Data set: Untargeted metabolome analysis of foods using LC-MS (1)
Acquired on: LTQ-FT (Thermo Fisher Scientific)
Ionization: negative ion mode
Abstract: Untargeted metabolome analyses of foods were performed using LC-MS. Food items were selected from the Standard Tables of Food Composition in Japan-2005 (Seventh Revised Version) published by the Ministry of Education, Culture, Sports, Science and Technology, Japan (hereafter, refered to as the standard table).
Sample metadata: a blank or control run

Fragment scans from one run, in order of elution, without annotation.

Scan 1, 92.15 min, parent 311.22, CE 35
Mass|Abundance
169.96|4
182.93|100
184.11|18
197.05|10
198.10|5
225.10|5
225.96|4
239.20|7
247.22|5
249.19|46
253.23|2
267.25|12
293.17|38
311.24|13

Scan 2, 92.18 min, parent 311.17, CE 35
Mass|Abundance
170.00|4
182.96|100
184.09|23
197.00|8
198.04|5
210.99|3
212.17|4
226.09|3
240.10|3
247.14|7
249.26|48
267.19|8
293.15|45
311.14|26

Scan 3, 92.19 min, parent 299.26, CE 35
Mass|Abundance
171.25|12
184.96|13
227.08|17
237.18|19
239.50|15
253.21|60
255.34|25
256.20|8
263.27|19
267.12|8
279.34|14
281.24|100
281.91|15
283.16|15

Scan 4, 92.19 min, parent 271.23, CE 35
Mass|Abundance
147.00|4
171.06|4
179.36|3
211.28|100
213.11|12
228.85|9
231.09|4
233.10|12
237.37|4
243.20|13
255.11|99
256.06|6
257.08|7
258.54|10

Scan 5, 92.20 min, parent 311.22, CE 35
Mass|Abundance
183.03|100
184.07|20
197.09|14
198.18|4
225.21|3
226.25|4
239.28|5
247.12|13
249.29|51
254.12|3
267.26|7
293.12|49
295.24|3
311.27|19

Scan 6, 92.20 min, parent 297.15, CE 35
Mass|Abundance
183.03|53
184.09|13
197.16|7
197.91|6
211.16|3
225.22|12
233.26|9
237.30|5
253.27|100
255.14|4
261.89|4
279.21|52
281.10|7
297.28|15

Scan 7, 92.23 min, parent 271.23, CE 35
Mass|Abundance
89.00|3
183.08|2
197.06|2
209.38|3
211.07|3
213.01|3
214.89|2
225.28|32
227.21|14
229.02|3
235.26|9
241.14|5
253.30|100
255.14|8

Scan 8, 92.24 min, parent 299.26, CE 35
Mass|Abundance
185.36|6
187.06|6
205.11|16
237.22|12
253.32|53
254.24|9
255.24|35
261.82|20
263.37|13
263.98|12
270.98|9
281.23|100
282.12|5
283.12|23

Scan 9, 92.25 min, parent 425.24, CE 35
Mass|Abundance
196.93|9
235.16|11
295.40|10
329.16|7
341.12|12
351.40|7
367.58|8
380.78|50
391.21|6
392.27|10
397.14|8
407.27|100
408.29|10
410.48|8

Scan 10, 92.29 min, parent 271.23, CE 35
Mass|Abundance
157.04|3
199.15|4
209.22|7
210.97|3
213.32|2
225.24|54
227.22|19
229.37|1
235.18|29
243.09|2
251.16|3
253.20|100
254.24|1
255.10|3

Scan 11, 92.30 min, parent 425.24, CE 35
Mass|Abundance
245.06|11
293.20|11
297.20|33
309.17|14
329.04|10
353.20|35
365.43|34
369.83|8
379.28|39
381.35|54
395.95|15
407.13|100
408.32|20
408.93|10

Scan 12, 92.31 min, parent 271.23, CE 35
Mass|Abundance
103.09|3
127.01|6
179.22|2
197.08|3
211.29|86
213.24|2
215.04|7
217.25|4
221.10|3
227.19|6
229.14|7
231.00|4
255.19|100
257.31|4

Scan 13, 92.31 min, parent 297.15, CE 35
Mass|Abundance
183.04|58
184.03|16
197.07|4
197.99|5
225.23|6
227.05|3
233.22|7
238.70|4
239.33|3
252.02|3
253.27|100
261.99|7
279.29|84
297.28|4

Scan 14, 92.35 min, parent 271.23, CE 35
Mass|Abundance
129.02|1
156.18|3
177.06|1
209.35|3
211.16|2
212.77|1
225.27|48
227.19|14
228.89|4
235.22|19
251.38|5
253.15|100
254.07|4
255.16|4

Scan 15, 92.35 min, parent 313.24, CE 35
Mass|Abundance
94.93|4
185.07|18
241.27|6
247.17|5
249.38|10
251.32|42
253.17|31
256.90|5
265.20|4
267.33|14
269.27|33
271.42|5
295.23|100
296.64|5

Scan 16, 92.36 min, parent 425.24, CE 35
Mass|Abundance
225.03|10
297.21|13
328.54|9
341.15|10
343.27|12
353.52|9
363.31|14
365.50|8
379.02|11
381.33|19
382.78|18
389.89|8
407.29|100
407.95|26

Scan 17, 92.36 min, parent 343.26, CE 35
Mass|Abundance
241.15|2
272.85|1
279.42|2
281.57|2
283.42|2
285.24|2
297.39|2
299.15|4
307.11|4
311.37|11
323.42|5
325.29|100
326.05|4
327.15|7

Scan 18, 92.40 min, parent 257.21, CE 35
Mass|Abundance
135.95|10
163.13|5
168.92|7
185.25|4
197.10|8
199.07|6
202.99|9
211.16|47
213.26|26
214.82|5
221.15|4
229.24|9
239.12|100
257.07|4

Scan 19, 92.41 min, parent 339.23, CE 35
Mass|Abundance
169.94|5
183.03|70
184.13|8
197.21|5
245.40|4
255.23|2
271.30|11
275.25|9
295.15|12
311.03|6
321.24|100
322.26|5
323.34|27
339.35|3

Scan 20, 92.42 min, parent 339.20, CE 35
Mass|Abundance
183.03|69
183.98|13
197.06|7
198.08|3
239.11|4
253.38|3
271.25|10
275.47|3
295.04|3
303.31|4
311.31|6
321.28|100
323.11|33
339.18|6

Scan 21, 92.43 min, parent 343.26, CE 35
Mass|Abundance
199.06|2
211.03|4
213.29|2
228.80|2
281.26|2
283.13|2
294.81|2
299.22|7
300.19|2
311.25|4
325.26|100
326.25|3
327.15|5
343.21|2

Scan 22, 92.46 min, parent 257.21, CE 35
Mass|Abundance
92.83|4
190.87|3
195.16|9
211.19|76
213.16|35
220.73|12
221.47|24
229.26|8
237.10|6
239.08|100
240.12|4
241.16|33
241.85|5
242.83|3

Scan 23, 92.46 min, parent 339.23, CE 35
Mass|Abundance
170.03|5
182.94|59
183.98|9
197.06|7
225.16|3
259.06|3
268.02|3
271.32|9
294.20|3
295.30|7
310.93|4
321.32|100
323.33|23
339.25|10

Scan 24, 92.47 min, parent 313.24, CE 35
Mass|Abundance
185.01|21
197.40|5
213.17|4
219.25|4
251.29|44
253.20|28
255.07|11
267.19|18
269.18|32
272.00|4
293.23|4
295.21|100
296.79|11
313.21|10

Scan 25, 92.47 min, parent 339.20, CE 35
Mass|Abundance
169.94|7
182.98|70
184.00|8
197.02|8
211.08|3
271.32|16
277.49|4
295.13|6
311.06|4
311.67|6
321.28|100
322.28|4
323.25|23
339.43|5

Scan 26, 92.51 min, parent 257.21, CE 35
Mass|Abundance
115.10|5
163.05|4
166.95|8
195.33|16
197.02|10
211.19|61
213.14|41
220.48|10
221.48|5
229.43|11
237.39|11
239.07|100
240.20|8
241.06|12

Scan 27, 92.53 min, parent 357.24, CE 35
Mass|Abundance
201.23|4
215.14|5
229.15|3
243.15|4
255.38|3
257.24|6
271.14|4
285.36|6
295.15|3
311.23|3
313.22|7
323.35|8
339.27|100
341.29|24

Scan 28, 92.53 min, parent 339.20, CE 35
Mass|Abundance
169.93|8
183.08|72
184.06|9
197.04|6
271.19|20
275.16|3
277.30|3
293.23|2
295.02|6
303.21|3
307.35|3
321.26|100
323.37|25
339.39|5

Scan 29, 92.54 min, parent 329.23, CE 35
Mass|Abundance
211.24|3
216.90|3
221.34|2
235.13|6
249.29|16
253.56|2
267.25|17
285.24|6
293.33|12
295.38|2
311.29|100
313.26|6
325.06|2
329.33|3

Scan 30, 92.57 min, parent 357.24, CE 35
Mass|Abundance
187.14|4
201.24|4
229.20|3
243.21|3
257.29|4
271.38|3
285.23|3
297.24|4
299.21|6
313.27|7
315.47|4
323.40|6
339.35|100
341.34|16

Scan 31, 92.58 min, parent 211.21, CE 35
Mass|Abundance
95.06|4
125.81|3
143.01|2
148.94|14
151.13|9
153.01|11
155.34|8
167.16|24
168.98|16
179.91|3
183.11|55
191.14|4
193.13|37
195.27|100

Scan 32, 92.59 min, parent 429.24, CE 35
Mass|Abundance
214.94|22
339.35|58
341.25|72
351.47|18
356.09|17
366.93|17
375.36|26
382.73|34
383.90|17
385.22|37
400.41|20
410.61|100
411.40|60
413.18|48

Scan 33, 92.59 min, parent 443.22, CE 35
Mass|Abundance
175.96|16
242.89|13
293.10|42
349.47|12
353.37|14
355.50|12
371.14|19
387.48|100
388.43|22
389.44|27
399.39|56
407.28|23
412.10|10
424.84|52

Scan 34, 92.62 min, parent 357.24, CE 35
Mass|Abundance
229.22|4
257.27|6
269.30|4
271.08|6
285.27|7
297.24|4
299.23|8
313.24|5
315.43|6
323.39|8
325.49|4
339.29|100
340.35|7
341.35|26

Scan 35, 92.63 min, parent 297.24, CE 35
Mass|Abundance
183.00|78
184.10|29
195.34|7
197.08|7
198.14|11
225.27|13
233.24|14
235.19|6
251.19|8
253.36|100
261.91|18
279.23|60
281.09|5
297.23|24

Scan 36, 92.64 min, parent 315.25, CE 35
Mass|Abundance
225.12|2
227.48|2
253.32|26
255.21|2
267.52|1
269.14|4
270.46|1
271.29|3
272.74|1
279.21|3
297.24|100
298.02|2
299.24|2
314.99|3

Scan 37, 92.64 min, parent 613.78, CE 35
Mass|Abundance
267.12|24
347.85|41
353.18|32
546.38|23
551.99|30
554.33|24
567.29|48
567.99|23
569.08|24
570.50|30
575.18|43
578.22|22
595.39|100
596.38|33

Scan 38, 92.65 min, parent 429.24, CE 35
Mass|Abundance
325.54|51
339.31|58
341.34|96
343.38|41
382.61|48
383.29|35
385.19|79
386.14|91
393.18|63
409.18|35
410.62|100
411.41|87
412.04|47
413.17|38

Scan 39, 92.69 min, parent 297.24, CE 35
Mass|Abundance
183.09|79
183.97|30
196.93|7
197.88|10
210.44|7
225.06|6
233.21|4
235.16|6
241.28|4
253.28|100
261.97|6
269.31|6
279.28|63
297.25|7

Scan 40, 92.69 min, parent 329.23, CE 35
Mass|Abundance
112.99|2
199.00|2
231.08|3
235.29|3
237.41|2
249.19|32
267.20|19
269.20|3
285.25|3
293.23|13
295.36|2
309.60|2
311.33|100
313.14|10

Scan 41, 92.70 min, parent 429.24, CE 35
Mass|Abundance
143.87|16
263.48|18
299.14|25
339.26|39
341.50|58
368.37|20
369.32|35
383.32|16
385.09|32
385.86|26
401.44|18
410.65|32
411.26|100
413.33|65

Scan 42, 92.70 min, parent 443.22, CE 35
Mass|Abundance
275.23|16
285.10|16
311.14|22
353.36|23
355.22|17
374.95|18
387.43|100
389.24|32
397.14|36
399.33|24
400.26|17
406.11|31
424.83|50
425.67|20

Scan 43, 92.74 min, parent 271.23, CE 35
Mass|Abundance
141.16|1
183.04|2
191.06|2
197.53|1
199.20|2
209.21|3
213.20|3
225.27|51
227.22|16
235.14|18
241.50|2
251.16|4
253.17|100
255.14|7

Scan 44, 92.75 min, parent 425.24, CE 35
Mass|Abundance
128.02|13
251.16|11
301.16|11
335.31|13
337.52|16
341.63|11
367.21|36
371.29|17
379.19|39
381.24|57
382.31|9
389.16|35
407.29|100
408.11|13

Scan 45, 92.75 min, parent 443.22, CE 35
Mass|Abundance
293.20|9
297.26|8
335.33|13
353.25|25
387.49|100
388.35|8
389.32|19
397.21|7
399.18|20
406.76|12
407.45|7
413.85|7
425.11|41
427.62|11

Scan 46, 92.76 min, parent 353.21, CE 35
Mass|Abundance
197.16|4
241.31|4
259.32|11
281.34|2
285.37|3
292.64|3
306.72|4
309.38|9
310.53|5
317.32|2
325.06|2
335.25|100
336.19|5
337.32|20

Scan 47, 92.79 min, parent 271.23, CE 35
Mass|Abundance
141.11|1
196.94|1
199.14|1
209.24|2
211.06|1
225.35|34
227.03|14
233.04|3
234.75|1
235.36|7
240.92|1
251.29|2
253.26|100
255.33|3

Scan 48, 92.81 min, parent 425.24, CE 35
Mass|Abundance
198.17|7
231.31|8
279.33|6
301.39|6
328.39|15
356.80|7
363.52|11
381.25|19
397.80|8
405.08|6
407.37|100
408.98|8
410.08|5
423.02|7

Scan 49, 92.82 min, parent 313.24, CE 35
Mass|Abundance
183.23|4
184.97|10
199.25|4
213.18|5
214.17|4
229.33|3
251.27|38
253.19|8
267.18|6
269.32|24
295.26|100
297.18|10
299.00|4
313.15|5

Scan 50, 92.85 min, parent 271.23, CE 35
Mass|Abundance
110.97|2
183.11|1
199.14|4
211.19|4
215.23|1
225.28|45
227.25|13
235.34|16
251.18|5
253.26|100
255.12|5

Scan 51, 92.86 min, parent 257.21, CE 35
Mass|Abundance
92.83|12
113.12|10
139.06|4
169.14|12
195.06|8
197.08|7
211.24|46
213.29|26
221.11|4
229.07|5
237.15|5
239.12|100
240.02|10
241.09|15

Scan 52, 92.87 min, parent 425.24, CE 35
Mass|Abundance
178.99|6
325.53|8
326.28|7
335.22|6
353.22|12
355.17|11
362.97|15
365.18|15
367.22|6
379.40|16
381.19|44
407.17|100
407.89|55
408.83|9

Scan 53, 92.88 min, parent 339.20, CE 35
Mass|Abundance
170.10|3
183.00|74
184.05|10
197.02|3
239.15|3
243.38|2
245.21|4
271.24|22
275.29|8
295.13|14
311.19|4
321.21|100
323.28|28
339.36|8

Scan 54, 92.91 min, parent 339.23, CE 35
Mass|Abundance
170.11|8
182.96|77
184.08|8
197.10|5
225.01|4
226.10|3
239.31|5
271.33|14
275.37|5
295.22|10
321.21|100
321.93|3
323.23|19
339.46|5

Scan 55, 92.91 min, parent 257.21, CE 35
Mass|Abundance
129.89|4
155.30|9
173.04|6
185.25|5
195.12|15
196.98|10
199.21|6
210.73|18
211.35|25
215.11|5
221.01|8
236.87|5
239.03|100
241.20|29

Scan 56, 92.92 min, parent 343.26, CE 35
Mass|Abundance
192.98|2
227.20|3
275.12|2
279.18|2
285.02|2
293.39|2
297.14|2
298.19|1
299.11|3
307.08|2
309.31|3
311.36|6
325.25|100
327.22|12

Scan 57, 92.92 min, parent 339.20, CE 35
Mass|Abundance
169.98|3
183.05|51
183.96|8
196.84|6
197.95|3
239.17|4
245.09|2
271.34|9
277.25|4
295.17|5
311.44|2
321.24|100
323.31|16
339.39|6

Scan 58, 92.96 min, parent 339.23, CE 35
Mass|Abundance
169.90|2
182.98|48
183.95|10
197.03|9
253.06|3
263.29|3
267.26|8
271.30|18
295.31|6
311.25|4
321.28|100
322.52|5
323.25|23
339.28|8

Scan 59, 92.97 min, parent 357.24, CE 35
Mass|Abundance
171.08|3
215.15|4
229.13|5
257.11|4
263.34|4
271.38|4
285.29|5
297.16|3
299.13|4
315.37|4
323.23|8
339.25|100
340.25|3
341.32|16

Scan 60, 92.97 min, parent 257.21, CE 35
Mass|Abundance
75.07|10
92.87|25
183.33|4
195.21|16
197.12|12
203.01|8
211.18|41
213.05|40
221.11|24
229.02|5
238.99|100
239.61|5
240.46|17
241.27|26
